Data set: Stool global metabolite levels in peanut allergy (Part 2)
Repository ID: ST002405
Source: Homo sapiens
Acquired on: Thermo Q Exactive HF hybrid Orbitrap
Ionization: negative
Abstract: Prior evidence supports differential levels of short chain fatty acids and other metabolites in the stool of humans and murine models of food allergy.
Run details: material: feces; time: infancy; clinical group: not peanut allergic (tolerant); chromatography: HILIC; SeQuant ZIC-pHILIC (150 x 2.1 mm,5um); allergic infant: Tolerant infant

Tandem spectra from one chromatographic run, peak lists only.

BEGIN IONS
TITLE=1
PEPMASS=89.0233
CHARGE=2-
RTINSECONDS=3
71.0127 3
87.0073 2
89.0234 100
107.8820 1
END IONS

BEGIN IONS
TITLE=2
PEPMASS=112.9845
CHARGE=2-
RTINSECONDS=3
68.9947 100
112.9847 10
END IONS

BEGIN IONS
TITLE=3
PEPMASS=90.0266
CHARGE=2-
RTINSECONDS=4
54.0215 3
54.1262 3
57.6556 3
58.9361 3
61.3144 3
77.6941 3
84.5276 3
90.0268 100
96.2229 4
107.8785 5
END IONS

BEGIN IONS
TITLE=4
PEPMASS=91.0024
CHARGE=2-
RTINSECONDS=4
59.0126 20
59.4659 10
63.7753 10
70.9562 10
71.5776 11
71.5824 11
74.9896 100
77.9412 22
78.0446 11
85.2512 12
85.3003 11
85.3140 14
89.0227 13
89.1325 14
89.4332 12
93.0005 94
98.0368 11
END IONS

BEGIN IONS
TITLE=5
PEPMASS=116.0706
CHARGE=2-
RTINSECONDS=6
64.4184 2
74.4469 2
77.9445 2
77.9505 2
77.9567 2
77.9808 2
81.4003 2
81.4831 2
85.1002 2
85.2320 2
85.7429 2
93.3986 2
96.2303 2
107.8832 3
116.0709 100
120.5393 2
121.1251 2
134.1483 2
END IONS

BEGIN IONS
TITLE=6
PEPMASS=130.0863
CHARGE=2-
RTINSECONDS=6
76.3430 1
77.2476 1
77.3443 1
77.9404 1
80.7387 1
80.8192 1
81.0281 1
84.4467 1
84.4521 1
84.5046 1
88.4227 1
92.6800 1
92.6861 1
96.2269 1
97.2588 1
107.6587 1
121.7843 1
130.0865 100
END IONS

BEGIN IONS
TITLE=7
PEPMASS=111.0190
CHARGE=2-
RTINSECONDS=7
64.4160 2
67.4593 2
77.9401 5
77.9914 3
80.5106 2
81.5016 3
84.8629 3
85.2252 3
89.2046 3
93.3277 3
96.2240 3
97.5931 3
103.0609 3
107.8747 4
111.0192 100
END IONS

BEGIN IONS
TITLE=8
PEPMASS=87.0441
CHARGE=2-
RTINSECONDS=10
52.1538 1
58.4857 1
77.7428 1
77.9414 2
79.0667 1
80.7568 2
80.9884 2
87.0442 100
END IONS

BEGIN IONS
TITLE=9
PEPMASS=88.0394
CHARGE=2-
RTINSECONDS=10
54.1266 1
58.9353 1
69.6092 1
74.1733 1
77.3906 1
77.3950 1
77.8011 1
77.9424 1
80.7985 1
80.8744 1
80.9126 1
80.9671 1
84.5891 1
84.6346 1
84.6554 1
84.8329 1
88.0394 100
96.2248 1
END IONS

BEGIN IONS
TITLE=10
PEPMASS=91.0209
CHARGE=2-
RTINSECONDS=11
59.0128 14
59.9662 11
74.9898 100
75.9612 4
91.0212 19
93.0004 74
END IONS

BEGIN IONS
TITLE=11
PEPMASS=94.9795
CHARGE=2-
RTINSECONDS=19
76.9690 100
94.9796 41
END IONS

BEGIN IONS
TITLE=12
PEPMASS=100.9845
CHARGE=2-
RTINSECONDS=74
56.9947 100
58.0565 5
58.9364 5
60.9921 47
63.6103 4
73.6741 6
76.9024 5
76.9364 6
84.0266 5
84.0836 6
84.0888 6
84.1575 6
84.1630 6
84.2233 7
86.3643 5
88.0091 6
88.1157 5
107.8800 6
END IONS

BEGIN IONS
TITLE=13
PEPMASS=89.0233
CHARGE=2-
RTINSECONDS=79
58.9396 1
70.5850 1
70.7015 1
71.0124 2
74.5404 1
76.8498 1
76.8543 1
76.8761 1
86.3692 1
87.0074 2
89.0234 100
92.2683 1
101.4260 1
END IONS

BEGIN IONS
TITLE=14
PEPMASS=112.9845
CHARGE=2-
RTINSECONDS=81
68.9947 100
112.9847 6
END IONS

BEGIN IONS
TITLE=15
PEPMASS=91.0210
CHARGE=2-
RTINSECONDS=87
59.0127 2
59.9662 10
74.9898 100
75.9611 5
91.0211 19
93.0004 71
END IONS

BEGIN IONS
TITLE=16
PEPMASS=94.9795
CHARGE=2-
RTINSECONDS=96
76.9690 100
94.9796 39
END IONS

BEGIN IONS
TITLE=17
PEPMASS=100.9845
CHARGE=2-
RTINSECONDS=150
56.9947 100
60.9921 58
70.3818 7
70.6974 5
73.3864 5
73.3909 5
73.4078 6
73.6919 5
76.6152 5
76.6375 5
77.9426 6
80.0565 6
83.7043 4
87.9226 5
89.4400 5
96.2285 7
96.3859 5
106.5955 5
END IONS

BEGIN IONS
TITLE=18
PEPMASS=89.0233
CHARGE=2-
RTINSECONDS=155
70.4057 1
70.6964 1
73.0698 1
73.3573 1
73.4130 1
76.5385 1
76.5904 1
76.6423 2
76.6675 2
77.9445 1
79.9729 1
80.0777 1
80.0898 1
83.6565 1
83.7985 2
89.0234 100
96.2263 1
101.3733 1
END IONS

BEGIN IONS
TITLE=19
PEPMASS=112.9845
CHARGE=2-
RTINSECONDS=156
68.9947 100
112.9841 5
END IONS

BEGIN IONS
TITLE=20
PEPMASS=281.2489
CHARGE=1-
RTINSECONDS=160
96.9592 2
281.2491 100
END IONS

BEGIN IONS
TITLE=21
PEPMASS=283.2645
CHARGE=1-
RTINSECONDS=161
283.2646 100
END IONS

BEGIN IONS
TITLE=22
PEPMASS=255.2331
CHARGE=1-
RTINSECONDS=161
83.9455 1
255.2334 100
END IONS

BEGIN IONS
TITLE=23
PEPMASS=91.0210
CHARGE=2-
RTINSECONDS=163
59.9662 11
74.9898 100
75.9615 4
91.0211 17
93.0004 70
END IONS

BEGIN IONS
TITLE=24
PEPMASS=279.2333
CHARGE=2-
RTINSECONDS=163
79.9561 1
96.9593 2
279.2334 100
300.3751 1
END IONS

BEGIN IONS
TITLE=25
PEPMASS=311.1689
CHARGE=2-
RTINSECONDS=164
79.9563 4
119.0494 7
170.0043 1
183.0118 38
197.0276 2
311.1695 100
END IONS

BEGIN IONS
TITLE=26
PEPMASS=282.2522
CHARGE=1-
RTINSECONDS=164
282.2525 100
END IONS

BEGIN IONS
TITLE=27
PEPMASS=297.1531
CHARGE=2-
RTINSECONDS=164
79.9562 3
119.0494 7
170.0040 1
183.0118 38
185.1181 1
197.0274 2
297.1538 100
END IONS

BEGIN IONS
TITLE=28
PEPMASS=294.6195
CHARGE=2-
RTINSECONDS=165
79.9564 28
80.9642 2
96.9592 3
106.9799 3
124.0062 1
149.0602 6
229.0175 4
294.6201 100
360.2224 8
END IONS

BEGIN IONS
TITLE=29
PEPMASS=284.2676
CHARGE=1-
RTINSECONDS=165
79.9563 1
96.9593 1
284.2682 100
END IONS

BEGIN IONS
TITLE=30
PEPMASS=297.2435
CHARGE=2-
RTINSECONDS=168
79.9563 3
96.9587 1
119.0494 7
170.0038 1
183.0118 40
185.1179 8
197.0277 2
279.2307 1
297.2437 100
END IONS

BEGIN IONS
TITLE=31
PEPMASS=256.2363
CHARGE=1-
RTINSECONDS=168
79.9561 2
256.2368 100
END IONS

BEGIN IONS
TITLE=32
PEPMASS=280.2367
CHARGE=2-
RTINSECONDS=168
79.9564 5
96.9591 34
280.2369 100
300.3284 1
END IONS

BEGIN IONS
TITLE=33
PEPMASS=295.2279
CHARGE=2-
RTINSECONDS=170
79.9563 5
81.9519 1
96.9591 6
171.1021 2
185.1179 9
195.1387 3
209.0277 1
277.2177 9
295.2283 100
END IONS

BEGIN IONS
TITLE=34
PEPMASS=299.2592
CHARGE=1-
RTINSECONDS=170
185.0072 1
299.2596 100
END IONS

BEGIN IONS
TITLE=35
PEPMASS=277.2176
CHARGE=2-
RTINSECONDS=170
79.9563 3
96.9588 1
277.2177 100
END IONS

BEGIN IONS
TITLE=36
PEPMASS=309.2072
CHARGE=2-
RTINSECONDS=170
79.9563 9
83.0492 4
96.9591 24
125.0966 4
137.0964 9
151.1124 5
155.1070 16
165.1279 7
171.1022 17
181.1225 5
185.1185 5
193.1233 6
209.1182 32
247.2076 7
265.2166 4
281.2115 3
291.1970 64
309.2066 100
END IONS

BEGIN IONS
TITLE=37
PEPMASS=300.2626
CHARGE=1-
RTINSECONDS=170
79.9564 3
95.9508 1
96.9591 5
300.2631 100
END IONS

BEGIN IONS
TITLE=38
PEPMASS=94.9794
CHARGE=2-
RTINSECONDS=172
76.9690 100
94.9797 37
END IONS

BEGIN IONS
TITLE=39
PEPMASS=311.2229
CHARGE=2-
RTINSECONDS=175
79.9563 4
96.9591 8
119.0494 6
129.0913 2
139.1119 3
171.1022 10
181.1224 1
183.0118 32
185.1185 3
193.1231 2
197.0275 2
197.1182 2
199.1337 2
201.1140 2
211.1342 7
275.2023 1
293.2126 24
311.2222 100
END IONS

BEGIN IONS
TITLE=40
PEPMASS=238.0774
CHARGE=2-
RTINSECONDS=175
79.9562 2
96.9591 57
238.0778 100
379.1961 6
END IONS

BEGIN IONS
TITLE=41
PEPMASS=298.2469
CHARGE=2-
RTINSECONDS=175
79.9562 2
96.9587 1
183.0120 4
184.0151 4
185.1181 5
186.1214 6
280.2363 2
298.2473 100
END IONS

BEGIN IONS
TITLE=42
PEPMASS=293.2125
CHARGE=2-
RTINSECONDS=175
79.9563 2
96.9591 1
113.0962 1
121.1015 1
171.1020 3
183.1384 2
195.1394 1
197.1178 1
205.1233 1
209.1546 2
211.1341 1
220.1460 1
221.1547 4
223.1337 1
235.1704 7
236.1057 4
275.2022 20
293.2126 100
END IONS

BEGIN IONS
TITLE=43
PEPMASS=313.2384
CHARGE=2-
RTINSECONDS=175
79.9563 2
96.9588 1
171.1022 1
183.1390 1
185.0068 1
199.1339 3
201.1132 3
295.2280 8
300.3767 1
313.2390 100
END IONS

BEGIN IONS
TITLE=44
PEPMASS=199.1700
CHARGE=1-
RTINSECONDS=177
199.1702 100
END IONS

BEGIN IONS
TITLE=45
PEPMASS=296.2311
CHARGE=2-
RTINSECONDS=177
79.9563 4
96.9591 14
98.9545 1
171.1017 1
172.1055 1
185.1184 6
186.1214 7
195.1386 1
196.1422 2
209.5210 1
278.2210 9
296.2318 100
END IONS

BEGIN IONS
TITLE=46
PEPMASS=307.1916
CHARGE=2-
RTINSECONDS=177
71.0489 5
79.9563 15
95.0488 4
96.9591 22
97.0648 7
113.0602 8
121.0651 10
125.0963 7
137.0961 5
185.1182 22
209.1181 21
211.1337 9
223.1332 5
235.1343 18
245.1922 9
249.1492 6
289.1814 66
307.1896 100
END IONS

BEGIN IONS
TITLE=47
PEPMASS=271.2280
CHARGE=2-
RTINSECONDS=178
59.0124 1
79.9564 2
96.9588 1
225.2225 1
271.2283 100
END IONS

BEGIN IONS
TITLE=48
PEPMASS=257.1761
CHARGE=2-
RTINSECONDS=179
79.9562 6
81.0336 20
83.0492 100
127.0394 6
145.0495 3
195.1752 5
257.1759 21
END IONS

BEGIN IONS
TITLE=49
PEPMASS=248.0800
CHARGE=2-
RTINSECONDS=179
79.9564 16
96.9589 2
108.0203 1
148.0527 1
152.0202 1
155.9883 1
171.9827 2
176.9935 2
184.0015 19
184.5048 2
191.0095 1
248.0805 100
287.0392 7
END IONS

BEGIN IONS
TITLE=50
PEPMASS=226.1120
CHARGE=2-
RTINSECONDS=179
79.9563 2
96.9591 27
226.1123 100
311.1326 2
355.2647 4
END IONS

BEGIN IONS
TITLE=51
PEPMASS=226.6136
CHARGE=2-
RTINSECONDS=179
79.9564 2
96.9591 27
97.9582 1
98.9549 2
226.6140 100
312.1366 1
356.2686 5
END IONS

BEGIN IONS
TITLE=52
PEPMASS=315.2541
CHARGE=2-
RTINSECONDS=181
79.9563 1
96.9591 2
297.2440 2
313.2405 1
315.2546 100
END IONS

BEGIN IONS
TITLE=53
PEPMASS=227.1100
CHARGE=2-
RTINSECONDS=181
79.9563 10
81.9519 6
96.9591 100
97.9582 4
98.9547 80
98.9630 16
209.1175 4
211.1347 4
300.3742 5
313.1431 4
355.2661 13
357.2741 15
END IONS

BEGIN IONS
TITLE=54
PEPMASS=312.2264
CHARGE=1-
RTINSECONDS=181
79.9564 3
96.9592 9
105.9554 1
139.1119 2
140.1150 1
171.1020 3
172.1056 4
183.0122 3
184.0151 4
185.1174 1
186.1213 1
211.1332 2
212.1365 3
224.1740 1
274.1234 1
276.2049 2
294.2162 18
312.2262 100
END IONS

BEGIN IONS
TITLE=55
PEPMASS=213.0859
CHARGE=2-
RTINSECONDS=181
79.9563 100
96.9585 3
113.0957 2
163.0760 25
183.1389 7
189.0919 3
213.0860 83
346.2153 30
347.2184 3
END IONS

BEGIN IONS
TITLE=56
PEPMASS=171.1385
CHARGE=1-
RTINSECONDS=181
107.8813 1
155.8083 1
171.1386 100
END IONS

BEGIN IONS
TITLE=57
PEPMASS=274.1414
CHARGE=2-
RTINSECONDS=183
79.9563 2
95.9510 1
96.9591 7
224.1417 1
265.1815 1
274.1416 100
300.3759 1
435.2212 1
END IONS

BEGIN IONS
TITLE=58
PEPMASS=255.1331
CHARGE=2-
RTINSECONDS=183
74.0233 1
79.9564 4
95.9512 2
96.9591 22
205.0883 2
255.1337 100
END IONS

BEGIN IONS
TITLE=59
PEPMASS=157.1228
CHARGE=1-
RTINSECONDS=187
56.0563 1
58.9420 1
77.9528 1
82.8887 1
82.9259 1
82.9543 1
83.0271 1
91.0030 1
157.1228 100
END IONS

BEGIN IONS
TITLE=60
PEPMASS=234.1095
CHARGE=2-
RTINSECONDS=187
59.0127 3
76.0508 1
76.0751 1
79.9564 5
83.1022 1
86.3674 1
95.9511 1
96.9591 25
98.9549 1
184.0009 1
216.1570 1
234.1094 100
300.3286 2
371.2582 2
409.2073 5
END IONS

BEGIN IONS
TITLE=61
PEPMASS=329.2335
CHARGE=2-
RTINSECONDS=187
59.0126 1
79.9564 1
96.9588 1
99.0804 1
139.1119 1
165.0553 2
171.1023 4
199.1341 1
201.1122 2
211.1334 2
229.1442 1
285.1872 1
300.3282 1
311.2238 2
329.2342 100
END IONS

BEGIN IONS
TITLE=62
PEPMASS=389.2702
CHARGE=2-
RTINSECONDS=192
389.2707 100
END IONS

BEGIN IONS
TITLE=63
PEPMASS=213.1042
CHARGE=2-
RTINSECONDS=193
79.9563 100
85.0285 13
95.9513 45
96.9592 54
111.0074 6
163.0759 13
213.1037 68
219.0688 9
233.0839 6
273.1167 20
286.1231 7
287.1330 19
288.1382 8
297.2433 7
301.1491 15
346.2154 20
367.1952 31
382.2183 27
END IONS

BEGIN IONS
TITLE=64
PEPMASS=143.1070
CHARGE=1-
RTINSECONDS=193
96.0162 1
107.8828 1
133.9935 1
143.1071 100
END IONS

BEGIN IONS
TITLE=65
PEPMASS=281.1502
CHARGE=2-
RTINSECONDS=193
57.0334 9
59.0128 20
79.9560 4
83.0128 32
85.0285 70
87.0078 23
96.9588 5
111.0078 48
112.9875 3
175.0613 10
199.1339 25
204.1265 11
213.1315 33
226.1211 38
229.0353 13
297.2440 100
END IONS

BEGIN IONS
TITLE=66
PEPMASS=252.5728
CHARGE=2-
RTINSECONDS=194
79.9563 68
80.9643 4
106.9798 4
243.0340 2
252.5729 100
262.1123 25
425.1889 7
END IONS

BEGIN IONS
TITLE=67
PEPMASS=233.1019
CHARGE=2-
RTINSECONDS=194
79.9563 6
96.9592 100
120.0810 8
215.1561 3
233.1010 81
END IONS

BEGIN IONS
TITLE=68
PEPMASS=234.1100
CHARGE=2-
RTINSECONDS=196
78.9580 1
79.9564 2
86.0601 3
91.0543 2
96.9591 25
98.0602 3
98.9555 1
147.0445 5
164.0712 20
188.1010 2
234.1106 100
END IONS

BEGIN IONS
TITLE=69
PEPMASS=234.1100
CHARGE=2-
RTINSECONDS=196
72.0080 1
78.9582 1
79.9562 2
86.0601 3
91.0544 1
96.9591 20
98.0601 2
147.0445 4
164.0712 16
188.1009 1
234.1106 100
327.1275 1
371.2596 3
END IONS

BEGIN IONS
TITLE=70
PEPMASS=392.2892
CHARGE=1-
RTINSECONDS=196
344.2674 1
392.2898 100
END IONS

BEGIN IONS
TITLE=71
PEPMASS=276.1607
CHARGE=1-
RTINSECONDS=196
96.9591 1
122.0365 6
135.0443 6
191.0711 1
276.1611 100
END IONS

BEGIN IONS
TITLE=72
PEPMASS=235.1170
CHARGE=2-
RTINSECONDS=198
79.9562 3
86.0598 1
95.9512 1
96.9591 16
98.0601 1
98.9551 3
148.0474 1
164.0710 2
165.0747 4
220.1468 2
235.1170 100
329.1442 1
373.2713 1
END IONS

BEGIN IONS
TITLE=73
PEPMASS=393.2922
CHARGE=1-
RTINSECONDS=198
345.2729 1
393.2926 100
END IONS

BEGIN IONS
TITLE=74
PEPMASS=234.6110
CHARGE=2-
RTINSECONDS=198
79.9564 4
96.9591 31
98.9551 2
165.0744 1
234.6114 100
372.2628 4
END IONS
